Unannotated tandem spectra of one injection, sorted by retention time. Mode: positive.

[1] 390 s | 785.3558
strong (>30%): 785.355
medium (5-30%): 303.103 505.240 533.235 685.306
weak (<5%): 263.883 638.874

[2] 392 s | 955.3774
strong (>30%): 289.052 387.088 591.276 955.369
medium (5-30%): 113.051 122.164 143.986 245.063 316.393 338.226 343.098 531.256 533.235 566.582 745.800 911.379

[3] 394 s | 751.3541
strong (>30%): 341.113 373.139
medium (5-30%): 297.124 338.173 338.208 359.125 468.920 583.255 601.265 627.245 645.255 659.272 677.279
weak (<5%): 94.946 307.706

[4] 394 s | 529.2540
strong (>30%): 176.992 195.003 529.251
medium (5-30%): 61.916 121.863 269.039 335.257 338.186 338.223 338.277 401.175 437.206 511.241
weak (<5%): 55.026

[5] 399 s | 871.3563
strong (>30%): 827.366 871.356
medium (5-30%): 501.244 605.294 623.302 727.310 785.351
weak (<5%): 355.898 676.451 702.290

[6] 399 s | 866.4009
strong (>30%): 83.050 175.075 193.086 263.127
medium (5-30%): 127.039 133.065 147.080 163.075 191.070 205.086 209.080 217.122 223.096 235.132 241.106 245.117 281.138 299.148 323.148 363.178 381.190 483.259 583.310
weak (<5%): 121.065 137.060 151.075 181.086 203.107 251.127 275.127 331.100 345.171 365.196 465.246 481.246 499.251

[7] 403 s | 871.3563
strong (>30%): 785.350 827.369 871.356
medium (5-30%): 338.143 338.184 344.384 345.115 389.106 482.552 505.241 533.238 605.289 623.304

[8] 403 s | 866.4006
strong (>30%): 83.050 175.075 193.086
medium (5-30%): 133.065 147.081 163.075 191.070 203.106 217.121 235.132 245.116 263.127 281.138 309.134 363.180 381.192
weak (<5%): 85.065 109.065 135.080 145.065 173.059 175.112 181.086 189.128 209.081 211.097 227.106 275.128 277.141 331.101 383.384 465.244 565.076

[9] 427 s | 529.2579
strong (>30%): 195.003 239.089 313.162 529.254
medium (5-30%): 176.992 335.257 375.251 437.205 511.241
weak (<5%): 72.898 81.070 81.889 109.101 128.108 233.198 269.038 357.243 455.213

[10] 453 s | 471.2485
strong (>30%): 262.105 471.248
medium (5-30%): 98.984 137.000 155.010 193.026 204.063 211.037 261.221 323.100 335.258
weak (<5%): 93.070 121.101 158.058 216.099 243.211 397.171

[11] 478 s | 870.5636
strong (>30%): 870.562
medium (5-30%): 519.238 520.246 531.239 533.254 548.277 591.260 592.266 593.274 594.277
weak (<5%): 184.073 459.216 460.226 492.249 505.228 516.252 534.257 560.241 838.543

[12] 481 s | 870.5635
strong (>30%): 870.562
medium (5-30%): 519.238 520.246 531.239 533.254 591.259 592.266 593.274 594.279
weak (<5%): 184.073 459.219 460.226 492.250 505.220 516.252 532.250 534.260 548.277 560.240 838.537

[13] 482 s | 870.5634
strong (>30%): 870.562
medium (5-30%): 519.239 520.247 531.238 533.254 548.277 591.260 592.267 593.274 594.278
weak (<5%): 184.073 459.217 460.225 492.252 505.224 516.245 532.241 534.261 560.241 838.535

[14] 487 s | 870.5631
strong (>30%): 870.561
medium (5-30%): 519.238 520.246 531.239 533.253 548.277 591.261 592.266 593.274 594.278
weak (<5%): 184.073 459.215 460.225 492.250 532.243 534.258 560.241 838.534

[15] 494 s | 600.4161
strong (>30%): 81.070 93.070 95.086 105.070 107.086 109.102 119.086 121.101 123.080 133.101 143.085 145.101 147.117 149.096 157.101 159.117 161.095 163.111 167.106 171.116 173.132 175.112 183.117 185.133 195.117 197.132 199.148 203.143 209.132 211.148 221.153 223.148 225.163 233.153 255.174 352.239

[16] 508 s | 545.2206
strong (>30%): 453.171 471.182
medium (5-30%): 223.880 296.211 494.197

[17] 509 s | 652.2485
strong (>30%): 313.273 372.989 611.217
medium (5-30%): 198.968 262.930 270.958 280.942 298.951 312.967 329.177 336.967 338.252 347.187 354.977 385.203 385.995 414.016 551.196
weak (<5%): 95.086 95.910 109.101 164.985 230.995 233.009 265.954 338.287 451.098 591.466 593.204

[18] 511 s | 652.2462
strong (>30%): 313.273 372.988 611.219
medium (5-30%): 198.969 230.995 262.930 270.956 280.941 298.951 312.968 329.177 336.967 347.188 354.977 385.202 414.015 453.231 471.238 593.207
weak (<5%): 76.940 273.005 300.944 370.389 385.997 397.205 551.199 648.534

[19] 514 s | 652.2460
strong (>30%): 313.273 372.988 611.215
medium (5-30%): 69.001 82.983 198.968 207.033 262.931 270.957 280.941 298.952 312.967 314.171 336.968 354.977 385.203 389.709 414.019 422.446 593.214
weak (<5%): 54.083

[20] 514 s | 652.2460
strong (>30%): 313.273 372.989 611.218
medium (5-30%): 80.908 198.968 218.994 248.145 262.930 280.941 298.952 312.967 318.125 329.177 336.968 347.188 354.978 385.203 471.239

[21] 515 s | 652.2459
strong (>30%): 313.273 372.988 611.218
medium (5-30%): 75.897 92.971 115.917 140.051 161.104 189.045 198.969 233.012 262.930 280.943 298.954 312.968 336.967 354.978 370.952 385.204 414.016

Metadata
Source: Senecio
Instrument: Orbitrap Fusion
This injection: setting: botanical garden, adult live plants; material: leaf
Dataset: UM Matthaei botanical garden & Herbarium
